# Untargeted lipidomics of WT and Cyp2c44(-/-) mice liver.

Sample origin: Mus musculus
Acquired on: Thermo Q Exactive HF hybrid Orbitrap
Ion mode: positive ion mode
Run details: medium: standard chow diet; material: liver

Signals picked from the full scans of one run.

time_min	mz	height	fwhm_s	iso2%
8.66	754.5391	6.6e6	4	15
8.66	816.3412	2.3e6	3	-
8.66	804.9233	2.3e6	3	-
8.67	202.6461	9.3e6	4	-
8.67	202.6522	7.5e6	4	-
8.67	202.8968	5.0e6	4	-
8.67	202.9029	3.7e6	4	-
8.67	1560.1312	3.2e6	3	56
8.67	810.1766	3.1e6	3	-
8.67	1564.1264	2.6e6	3	60
8.67	811.0489	2.2e6	3	16
8.69	1534.1166	3.6e6	4	-
8.69	723.5127	2.5e6	5	-
8.69	818.5693	1.7e6	4	-
8.69	1510.1156	1.3e6	5	34
8.71	1596.1897	3.9e6	6	-
8.71	1484.1006	2.9e6	5	-
8.71	582.5088	2.3e6	4	-
8.71	1486.1092	1.3e6	4	-
8.73	1584.0939	6.8e6	4	60
8.73	818.6054	1.2e6	6	-
8.74	1449.0450	2.3e6	5	41
8.76	786.1813	2.4e6	5	-
8.76	730.5395	1.6e6	5	-
8.78	820.6218	6.7e6	5	-
8.78	1560.0925	3.6e6	3	84
8.78	1453.1211	3.0e6	3	52
8.78	1529.1299	2.8e6	6	-
8.78	788.0067	1.2e6	4	-
8.78	1502.1128	9.9e5	7	-
8.80	1598.2052	4.0e6	4	-
8.80	520.5079	4.0e6	5	-
8.80	783.6398	2.6e6	6	-
8.80	564.5355	1.5e6	6	-
8.81	757.6234	7.5e6	6	-
8.81	608.5245	6.2e6	11	-
8.81	809.6540	3.6e6	6	15
8.81	203.1502	3.5e6	5	-
8.81	203.1563	2.5e6	5	-
8.81	1499.1520	2.5e6	7	-
8.81	203.4010	1.8e6	5	-
8.81	850.6309	1.5e6	9	-
8.81	257.2262	1.4e6	5	-
8.81	710.5736	1.4e6	6	-
8.81	203.4071	1.3e6	5	-
8.82	794.6074	6.9e6	4	-
8.82	1486.0815	5.4e6	4	-
8.82	590.5140	3.6e6	10	-
8.82	888.6472	2.1e6	4	-
8.82	1592.1599	1.8e6	4	51
8.82	1560.1943	1.1e6	6	-
8.84	1542.1415	4.1e6	4	92
8.84	790.5617	2.9e6	5	-
8.84	1530.1364	2.7e6	9	-
8.84	1586.2073	1.8e6	4	34
8.84	692.5221	1.1e6	4	-
8.85	806.5700	8.3e6	8	26
8.85	596.5248	8.1e6	4	8
8.85	822.6378	7.1e6	5	-
8.85	622.5411	6.8e6	4	-
8.85	1462.0805	3.8e6	3	-
8.85	1518.1427	3.7e6	4	-
8.85	1521.0992	2.6e6	3	-
8.85	1492.1339	2.2e6	4	-
8.85	1568.1580	2.2e6	4	76
8.85	829.6813	1.7e6	3	-
8.85	1204.7760	1.5e6	4	-
8.85	1551.1182	1.0e6	3	-
8.87	804.6276	6.2e6	5	-
8.87	795.5743	5.4e6	4	-
8.87	777.6487	2.1e6	3	-
8.87	200.1501	1.2e6	4	-
8.87	803.6652	1.1e6	4	-
8.87	200.1561	9.4e5	3	-
8.88	540.5342	8.6e6	3	-
8.88	766.6121	6.2e6	4	-
8.88	856.6442	5.5e6	4	16
8.88	622.6505	5.0e6	4	-
8.88	1496.1005	4.9e6	3	43
8.88	1522.1120	4.4e6	5	53
8.88	694.5623	4.2e6	5	-
8.88	1540.1179	2.8e6	6	-
8.88	539.4452	2.6e6	6	-
8.88	798.6607	2.4e6	3	-
8.88	708.5787	2.2e6	4	-
8.88	1526.1134	2.0e6	3	-
8.88	643.5297	2.0e6	3	-
8.88	1552.1261	1.8e6	4	-
8.88	591.5178	1.7e6	9	-
8.88	1465.1397	1.5e6	5	-
8.88	1564.1319	1.4e6	6	-
8.88	652.6617	1.1e6	3	-
8.88	1228.8729	1.1e6	6	-
8.88	1387.0701	9.8e5	2	-
8.88	807.6529	9.0e5	4	-
8.89	551.4812	3.8e6	5	-
8.89	617.5148	3.3e6	3	-
8.89	600.4977	2.2e6	6	-
8.89	203.1792	2.2e6	3	-
8.89	1234.0370	2.2e6	3	-
